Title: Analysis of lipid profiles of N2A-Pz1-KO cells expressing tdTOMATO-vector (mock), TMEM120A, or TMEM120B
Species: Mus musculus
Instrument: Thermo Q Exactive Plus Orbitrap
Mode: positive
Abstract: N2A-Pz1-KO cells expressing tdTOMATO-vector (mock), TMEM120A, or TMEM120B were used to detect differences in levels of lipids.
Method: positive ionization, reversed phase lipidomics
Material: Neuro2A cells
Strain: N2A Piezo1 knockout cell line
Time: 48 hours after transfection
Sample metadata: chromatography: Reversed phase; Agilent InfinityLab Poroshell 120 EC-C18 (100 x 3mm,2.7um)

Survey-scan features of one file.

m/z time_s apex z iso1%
593.6339 912 4.4e5 1 36
591.9466 912 3.5e5 - -
1010.7648 912 2.9e5 1 60
399.2502 912 2.4e5 - -
624.6288 912 2.1e5 - -
668.5820 913 1.3e6 1 45
678.6752 913 6.2e5 1 60
1099.6149 913 6.2e5 - -
562.5921 913 5.4e5 1 43
923.7274 913 4.2e5 - -
838.7125 913 3.4e5 - -
644.5609 913 2.4e5 - -
665.6910 913 2.3e5 - -
840.7639 913 2.3e5 - -
824.6969 914 1.1e6 1 55
370.2009 914 6.7e5 - -
720.6496 914 4.2e5 1 53
884.7457 914 3.5e5 1 52
420.3185 914 2.9e5 - -
1501.0809 914 2.2e5 - -
908.7908 914 2.0e5 - -
268.2996 914 1.9e5 - -
744.5918 915 1.5e6 1 53
707.7380 915 5.8e5 1 46
614.6078 915 5.5e5 1 41
948.7403 915 2.5e5 - -
694.7540 915 2.1e5 - -
722.6082 915 2.0e5 - -
770.6862 915 1.7e5 - -
593.9417 916 1.7e6 1 31
721.7537 916 6.6e5 1 44
1477.0760 916 3.5e5 - -
844.7529 916 1.9e5 - -
623.5972 916 1.8e5 - -
572.5247 916 1.7e5 - -
728.7121 917 8.4e5 - -
635.5972 917 7.8e5 - -
641.6075 917 7.0e5 1 25
814.7127 917 5.1e5 - -
640.6233 917 4.8e5 - -
969.8350 917 3.1e5 1 53
730.6918 917 2.8e5 1 58
727.5653 917 2.3e5 - -
762.5902 917 1.8e5 - -
782.6847 917 1.8e5 - -
686.6659 917 8.0e5 - -
1424.3903 917 3.2e5 1 135
756.7073 917 2.9e5 - -
678.6392 917 2.2e5 - -
894.7759 917 1.9e5 - -
1451.0614 918 3.7e5 1 70
403.2320 918 1.8e5 - -
239.1485 918 1.7e5 - -
684.6495 919 1.4e6 1 52
632.5606 919 1.3e6 1 44
663.5891 919 8.6e5 - -
583.5083 919 7.2e5 1 45
922.7244 919 6.9e5 - -
729.7155 919 4.8e5 - -
702.6388 919 4.4e5 1 51
850.7126 919 4.0e5 1 54
675.5893 919 3.8e5 - -
660.5936 919 3.7e5 1 45
716.6545 919 2.3e5 - -
367.3356 919 2.1e5 - -
815.7163 919 2.0e5 - -
620.5613 919 1.9e5 - -
758.6866 919 1.9e5 - -
742.7279 920 6.5e5 1 44
701.6049 920 6.0e5 - -
625.9677 920 3.8e5 - -
636.6010 920 3.3e5 - -
698.7016 920 2.9e5 - -
754.7275 920 2.8e5 1 53
579.5820 920 2.4e5 - -
217.1068 920 2.0e5 - -
1478.0819 920 1.8e5 - -
706.5377 920 1.7e5 - -
684.6132 921 8.0e5 1 49
840.7284 921 5.2e5 1 69
866.7446 921 2.8e5 - -
570.5454 922 1.3e6 1 38
633.5791 922 1.1e6 1 45
619.6019 922 6.3e5 1 44
1499.4098 922 4.3e5 1 102
952.7729 922 4.1e5 1 59
1498.4097 922 2.7e5 - -
244.1904 922 2.4e5 - -
1061.0568 922 1.9e5 - -
689.6043 922 1.9e5 - -
724.7169 923 3.1e5 1 71
710.6290 923 2.5e5 - -
553.5190 923 2.5e5 - -
603.6052 923 1.9e5 - -
867.7830 923 1.8e5 - -
596.5610 923 1.3e6 1 43
659.5946 923 6.5e5 - -
772.7020 923 6.5e5 1 45
702.6083 924 2.7e5 - -
944.7391 924 2.5e5 1 71
940.7725 924 1.9e5 - -
798.7175 925 4.3e5 1 49
914.7571 925 3.5e5 1 60
693.7592 925 2.2e5 - -
826.7128 926 1.5e6 1 54
860.7477 926 1.0e6 1 52
680.6548 926 7.7e5 1 53
592.6390 926 6.8e5 1 41
910.8068 926 3.0e5 1 65
672.6509 926 2.5e5 1 58
897.7944 926 2.0e5 - -
679.7436 926 2.0e5 - -
716.6700 927 4.4e5 1 61
644.5610 927 2.8e5 - -
727.6204 927 2.5e5 - -
646.5767 927 2.5e5 - -
728.6547 927 2.0e5 - -
625.6127 927 1.9e5 - -
622.5767 928 5.7e5 - -
710.6654 928 3.5e5 1 56
1572.4283 928 2.5e5 1 141
886.7620 928 4.8e5 1 56
936.8221 928 3.8e5 1 68
748.6810 928 2.1e5 - -
696.6136 929 7.7e5 1 42
922.8067 929 4.0e5 1 60
724.6464 929 1.7e5 - -
903.7604 930 1.1e6 1 31
590.6235 930 4.0e5 1 40
950.7545 930 3.4e5 - -
854.7379 930 3.1e5 - -
868.7601 930 2.9e5 - -
623.5801 930 2.5e5 - -
668.6547 930 2.3e5 - -
857.6836 930 2.2e5 - -
1646.4469 930 1.9e5 - -
948.8221 930 1.8e5 1 61
878.7437 931 1.1e6 1 59
784.7020 931 8.4e5 1 54
282.2787 931 4.7e5 - -
1647.4478 931 3.1e5 1 113
642.6392 931 2.7e5 - -
758.7229 931 2.4e5 1 58
784.7386 931 2.2e5 - -
976.7702 931 2.0e5 1 62
565.9104 932 1.8e6 - -
726.6976 932 3.1e5 - -
962.8374 932 1.9e5 - -
894.8117 933 3.5e5 1 54
868.7958 933 3.3e5 1 66
669.6387 933 3.0e5 - -
397.3673 933 2.1e5 - -
951.7581 933 1.9e5 - -
703.6204 934 9.2e5 1 41
663.6281 934 7.9e5 1 51
810.7176 934 5.2e5 1 55
714.6968 934 3.6e5 1 55
842.7442 934 3.0e5 1 66
770.7595 934 2.8e5 1 53
768.7435 934 2.3e5 - -
869.7633 934 2.2e5 - -
752.7484 934 1.8e5 1 57
621.6175 934 9.9e5 1 41
712.6445 934 8.8e5 1 48
666.6474 934 5.0e5 - -
691.6205 934 4.6e5 1 43
756.7433 934 3.4e5 1 53
752.7138 934 2.8e5 - -
425.3986 934 2.8e5 - -
600.5561 934 2.2e5 - -
681.6392 934 1.7e5 - -
522.5243 935 3.8e5 1 44
383.3304 935 2.8e5 - -
661.6101 936 7.1e5 1 40
729.6358 936 6.4e5 1 51
771.6468 936 5.4e5 1 50
842.7080 936 4.8e5 1 50
912.8157 936 1.8e5 - -
665.6440 937 1.0e6 - -
738.6600 937 8.1e5 1 51
726.6867 937 5.7e5 - -
972.7701 937 4.6e5 1 64
822.7115 937 3.8e5 1 64
528.5348 937 3.0e5 - -
764.6024 937 2.9e5 - -
750.6963 938 1.0e6 1 57
800.7334 938 6.0e5 1 60
980.8037 938 4.3e5 - -
647.6328 938 2.5e5 - -
1721.4658 938 2.5e5 1 120
726.6615 938 2.1e5 1 65
764.6755 939 5.3e5 - -
554.5503 939 4.7e5 1 39
687.6259 939 3.4e5 1 49
896.7492 939 1.4e6 1 66
868.7201 939 4.0e5 1 70
581.5500 939 3.1e5 1 43
548.5397 939 2.5e5 - -
827.7514 939 2.1e5 - -
760.6592 939 2.1e5 - -
690.5813 940 1.6e6 1 54
828.6491 940 1.2e6 1 62
855.7471 940 6.5e5 1 27
712.6807 940 3.7e5 1 52
981.8068 940 3.0e5 - -
708.6857 940 3.0e5 1 48
826.6700 940 2.6e5 1 76
942.7883 940 2.2e5 1 67
1795.4846 940 1.8e5 1 141
624.5920 941 9.0e5 1 40
765.6788 941 3.1e5 - -
536.5398 941 3.0e5 - -
938.8378 941 2.0e5 1 67
854.7018 941 1.7e5 1 70
520.5085 942 4.8e5 1 34
752.6758 942 4.0e5 1 55
826.7483 942 3.7e5 - -
563.9153 942 3.5e5 - -
924.8218 942 2.5e5 1 55
914.7930 942 2.3e5 1 72
774.6749 942 2.0e5 1 75
738.6964 942 2.0e5 - -
812.6152 942 1.9e5 1 58
854.7438 943 1.2e6 - -
580.5659 943 2.4e5 - -
880.7593 944 1.5e6 1 59
980.7541 944 6.4e5 1 66
790.6910 944 2.5e5 - -
964.8531 944 2.1e5 1 74
950.8376 944 2.3e5 1 64
906.7750 945 4.3e5 - -
542.5504 945 3.8e5 1 40
409.2369 945 2.1e5 - -
812.7325 946 1.6e6 1 57
896.8266 946 5.1e5 1 57
738.6178 946 2.3e5 1 62
922.8427 947 3.4e5 1 72
762.5866 947 3.2e5 1 46
978.7855 947 2.7e5 1 69
1005.8054 947 2.2e5 - -
817.6880 947 1.7e5 1 60
778.6911 948 4.3e5 1 45
854.7792 948 3.6e5 1 61
931.7913 948 3.3e5 1 52
568.5658 948 2.5e5 1 38
810.7540 948 2.3e5 1 67
838.7486 949 1.2e6 1 54
667.6594 949 1.1e6 1 44
731.6518 949 4.1e5 1 54
691.6596 949 3.0e5 - -
824.7695 949 2.5e5 1 60
905.8142 949 1.7e5 1 76
870.7387 950 1.1e6 1 58
828.7645 950 5.4e5 1 55
649.6486 950 3.8e5 - -
1000.8014 950 2.6e5 - -
907.7778 950 2.4e5 - -
745.6309 950 2.3e5 1 55
666.5814 950 8.6e5 1 55
757.6675 950 2.8e5 - -
836.7693 950 2.5e5 1 64
524.5400 951 3.3e5 1 34
1004.8017 951 3.2e5 - -
693.6756 951 3.0e5 1 46
533.5291 951 2.7e5 - -
1056.5919 951 2.6e5 - -
507.5133 951 2.5e5 - -
550.5556 952 1.2e6 1 36
692.5972 953 6.9e5 - -
1008.8349 953 5.3e5 1 72
689.6414 953 4.3e5 1 40
778.7277 953 3.5e5 1 64
864.7643 953 2.4e5 1 65
804.7067 953 2.2e5 1 61
684.6859 954 1.4e6 1 51
1055.5885 954 4.3e5 - -
850.7853 954 2.7e5 - -
409.3825 954 1.7e5 - -
710.7015 955 7.7e5 1 49
290.0811 955 4.1e5 - -
798.6769 955 3.3e5 - -
755.6949 955 3.1e5 1 37
584.5974 955 8.7e5 1 49
240.2683 955 3.2e5 - -
241.2522 956 4.2e5 - -
576.5711 956 3.0e5 1 32
922.7697 956 3.0e5 1 64
693.6006 956 3.0e5 - -
820.7365 956 1.9e5 - -
1155.5823 956 1.9e5 - -
754.6916 957 5.6e5 - -
856.7957 958 1.1e6 1 63
587.5367 958 9.4e5 1 37
565.5550 958 5.9e5 1 46
958.7899 958 2.5e5 1 66
861.7510 958 2.4e5 - -
797.6620 958 2.4e5 - -
828.7283 958 2.2e5 1 51
626.6077 959 9.5e5 1 47
896.7900 959 6.6e5 1 58
610.6135 959 4.9e5 1 42
908.7909 959 4.4e5 1 64
608.5971 960 1.9e6 1 46
780.7069 960 1.1e6 1 55
882.8111 960 9.8e5 1 58
818.7224 960 9.3e5 - -
538.5555 960 2.0e5 - -
613.5520 960 1.9e5 - -
631.5632 960 1.8e5 - -
564.5710 961 3.2e5 - -
1006.8171 961 2.3e5 1 60
819.7257 962 5.5e5 - -
1032.8329 962 2.9e5 - -
909.8297 962 2.1e5 - -
887.7663 962 2.1e5 - -
712.5869 962 1.9e5 1 55
840.7643 964 1.1e6 1 61
984.8344 965 1.9e6 1 67
773.6622 965 7.6e5 1 57
838.7851 965 5.6e5 1 61
908.8264 965 3.3e5 - -
1033.8361 965 2.4e5 - -
964.8110 965 1.9e5 - -
570.5815 966 1.3e6 1 45
806.7224 966 9.7e5 1 55
866.7799 966 7.5e5 1 62
863.6903 966 3.9e5 1 61
868.7383 966 3.0e5 - -
924.8577 966 2.6e5 1 77
553.5552 966 2.1e5 - -
950.8738 966 1.8e5 - -
897.7155 966 1.8e5 - -
898.7697 967 1.6e6 1 55
885.6724 967 6.1e5 1 60
754.7281 967 5.8e5 - -
852.8008 967 5.7e5 1 66
844.7378 967 4.8e5 1 69
763.6059 967 1.9e5 - -
716.6188 967 1.8e5 - -
780.7433 967 1.1e6 1 51
596.5971 967 4.3e5 1 47
908.7484 967 3.7e5 1 69
797.7355 967 3.3e5 1 28
688.5868 968 1.8e6 1 47
924.7854 968 1.1e6 - -
894.7536 968 3.9e5 1 62
1036.8660 968 3.1e5 1 75
695.6906 968 2.9e5 - -
765.6946 968 2.3e5 - -
903.7256 968 2.1e5 - -
896.7120 968 1.8e5 - -
693.5421 968 1.7e5 1 44
799.6777 969 1.2e6 1 53
864.8005 969 7.1e5 1 66
878.8163 969 7.1e5 1 56
823.7568 969 4.7e5 - -
762.6032 969 3.4e5 - -
755.7313 969 2.9e5 - -
1055.8993 969 2.7e5 1 66
722.6440 969 2.6e5 - -
883.7257 970 2.2e5 - -
950.7993 971 6.0e5 1 60
712.7171 971 4.9e5 1 52
806.7586 971 4.3e5 - -
552.5711 971 4.3e5 1 41
535.5446 971 2.1e5 - -
825.6934 972 8.0e5 1 58
925.7887 972 6.4e5 - -
890.8162 972 4.5e5 1 63
832.7379 972 3.8e5 - -
871.7572 972 3.7e5 - -
764.6909 972 3.6e5 - -
738.6024 972 1.5e6 1 50
578.5867 972 6.4e5 1 46
409.3824 972 5.5e5 - -
904.8318 972 4.0e5 1 69
778.7066 972 3.2e5 1 65
783.7259 973 7.1e5 1 29
726.6963 974 9.9e5 1 46
870.7542 974 6.0e5 - -
920.7694 974 2.2e5 - -
856.7592 975 9.5e5 1 61
896.7695 975 7.8e5 1 61
584.5716 975 1.9e5 - -
924.8215 976 1.5e6 1 61
714.6024 976 1.4e6 1 54
782.7226 976 1.3e6 - -
889.7826 976 3.3e5 1 64
410.3858 976 1.8e5 - -
861.7152 976 1.7e5 - -
884.8267 977 1.5e6 1 59
682.6491 977 4.1e5 1 54
882.7748 977 3.9e5 1 63
241.2522 977 2.5e5 - -
986.8194 977 2.1e5 - -
311.3303 977 2.0e5 - -
1156.1161 977 1.7e5 1 80
612.6286 977 1.4e6 1 47
910.8423 977 1.4e6 1 63
702.6024 977 4.2e5 1 48
